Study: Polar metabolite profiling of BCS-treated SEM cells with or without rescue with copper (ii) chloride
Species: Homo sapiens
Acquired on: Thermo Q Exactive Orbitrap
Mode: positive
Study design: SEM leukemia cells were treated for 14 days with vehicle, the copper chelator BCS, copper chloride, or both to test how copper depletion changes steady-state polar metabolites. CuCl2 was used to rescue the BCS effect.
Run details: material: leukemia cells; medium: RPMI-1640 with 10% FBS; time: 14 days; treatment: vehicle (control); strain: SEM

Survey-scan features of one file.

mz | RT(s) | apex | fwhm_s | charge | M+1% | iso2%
201.123 | 321 | 1.2e5 | 29 | - | - | -
141.091 | 321 | 9.4e4 | 10 | - | - | -
459.974 | 321 | 9.4e4 | 25 | - | - | -
73.065 | 321 | 8.6e4 | 28 | - | - | -
144.065 | 321 | 8.4e4 | 28 | - | - | -
187.060 | 321 | 7.9e4 | 19 | - | - | -
238.089 | 321 | 7.5e4 | 10 | - | - | -
137.096 | 321 | 7.1e4 | 15 | - | - | -
155.081 | 323 | 4.3e5 | 36 | - | - | -
350.985 | 323 | 2.6e5 | 57 | - | - | -
212.102 | 323 | 1.1e5 | 15 | - | - | -
681.475 | 323 | 8.7e4 | 9 | - | - | -
179.064 | 323 | 7.2e4 | 23 | - | - | -
400.241 | 323 | 7.2e4 | 7 | - | - | -
103.500 | 324 | 4.0e5 | 10 | - | - | -
111.055 | 324 | 3.5e5 | 17 | - | - | -
137.071 | 324 | 2.2e5 | 22 | - | - | -
314.146 | 324 | 7.7e4 | 12 | - | - | -
220.081 | 324 | 7.3e4 | 12 | - | - | -
198.112 | 324 | 7.0e4 | 12 | - | - | -
127.075 | 324 | 6.7e4 | 9 | - | - | -
142.123 | 324 | 6.6e4 | 10 | - | - | -
144.102 | 326 | 1.9e5 | 22 | - | - | -
414.230 | 326 | 1.7e5 | 47 | - | - | -
134.081 | 326 | 1.1e5 | 19 | - | - | -
338.342 | 326 | 7.9e4 | 29 | - | - | -
169.122 | 326 | 6.1e4 | 7 | - | - | -
187.071 | 327 | 2.1e5 | 19 | - | - | -
174.089 | 327 | 8.2e4 | 10 | - | - | -
87.044 | 327 | 7.9e4 | 19 | - | - | -
253.155 | 327 | 7.4e4 | 13 | - | - | -
815.967 | 327 | 7.2e4 | 12 | - | - | -
414.057 | 329 | 2.8e5 | 36 | - | - | -
413.926 | 329 | 1.4e5 | 15 | - | - | -
193.090 | 329 | 1.1e5 | 22 | - | - | -
280.162 | 329 | 8.5e4 | 17 | - | - | -
159.076 | 330 | 2.4e5 | 19 | - | - | -
362.972 | 330 | 1.3e5 | 35 | - | - | -
382.015 | 330 | 1.2e5 | 19 | - | - | -
398.009 | 330 | 1.0e5 | 23 | - | - | -
174.076 | 332 | 1.0e5 | 19 | - | - | -
251.000 | 332 | 9.3e4 | 29 | - | - | -
397.979 | 332 | 8.7e4 | 13 | - | - | -
202.493 | 332 | 8.3e4 | 26 | - | - | -
417.996 | 333 | 5.3e5 | 42 | 1 | 25 | -
90.108 | 333 | 5.1e5 | 36 | - | - | -
103.500 | 333 | 4.9e5 | 28 | - | - | -
163.071 | 333 | 2.9e5 | 19 | - | - | -
184.006 | 333 | 2.2e5 | 79 | - | - | -
90.218 | 333 | 1.9e5 | 70 | - | - | -
365.992 | 333 | 1.9e5 | 50 | - | - | -
234.144 | 333 | 1.8e5 | 22 | - | - | -
215.102 | 333 | 1.3e5 | 19 | - | - | -
212.103 | 333 | 1.3e5 | 9 | - | - | -
154.097 | 333 | 1.0e5 | 29 | - | - | -
90.330 | 333 | 9.8e4 | 20 | - | - | -
304.248 | 333 | 8.7e4 | 7 | - | - | -
103.626 | 333 | 7.4e4 | 23 | - | - | -
233.174 | 333 | 7.3e4 | 12 | - | - | -
409.940 | 334 | 2.2e5 | 39 | - | - | -
90.219 | 334 | 1.2e5 | 76 | - | - | -
410.993 | 334 | 1.1e5 | 23 | - | - | -
189.196 | 334 | 8.3e4 | 26 | - | - | -
297.134 | 334 | 7.5e4 | 20 | - | - | -
103.999 | 334 | 6.9e4 | 57 | - | - | -
316.176 | 334 | 6.6e4 | 10 | - | - | -
140.016 | 336 | 1.0e5 | 61 | - | - | -
151.112 | 336 | 9.8e4 | 66 | - | - | -
140.107 | 337 | 1.3e5 | 20 | - | - | -
141.123 | 337 | 8.5e4 | 13 | - | - | -
172.169 | 337 | 7.1e4 | 23 | - | - | -
535.091 | 339 | 6.3e5 | 23 | 1 | 21 | -
409.949 | 339 | 2.0e5 | 31 | - | - | -
164.055 | 339 | 8.0e4 | 57 | - | - | -
237.169 | 339 | 7.8e4 | 29 | - | - | -
870.939 | 339 | 7.0e4 | 13 | - | - | -
418.007 | 340 | 5.9e5 | 63 | - | - | -
414.226 | 340 | 2.1e5 | 17 | - | - | -
180.146 | 340 | 1.3e5 | 10 | - | - | -
173.128 | 340 | 1.2e5 | 16 | - | - | -
103.751 | 340 | 1.2e5 | 61 | - | - | -
116.143 | 340 | 9.3e4 | 23 | - | - | -
90.330 | 342 | 8.7e4 | 13 | - | - | -
392.983 | 343 | 1.7e5 | 50 | - | - | -
122.006 | 343 | 1.0e5 | 50 | - | - | -
442.036 | 345 | 1.2e5 | 23 | - | - | -
198.185 | 345 | 7.5e4 | 25 | - | - | -
351.980 | 346 | 7.3e4 | 13 | - | - | -
165.091 | 346 | 6.4e4 | 13 | - | - | -
418.130 | 348 | 1.6e5 | 15 | - | - | -
418.117 | 348 | 1.4e5 | 12 | - | - | -
396.978 | 349 | 6.4e5 | 66 | 1 | 16 | -
409.940 | 349 | 2.1e5 | 12 | - | - | -
447.346 | 349 | 1.4e5 | 79 | - | - | -
398.009 | 349 | 1.0e5 | 19 | - | - | -
136.076 | 349 | 7.7e4 | 22 | - | - | -
428.020 | 350 | 2.7e5 | 38 | - | - | -
94.065 | 350 | 9.6e4 | 31 | - | - | -
215.066 | 352 | 7.5e5 | 17 | - | - | -
199.071 | 352 | 2.1e5 | 13 | - | - | -
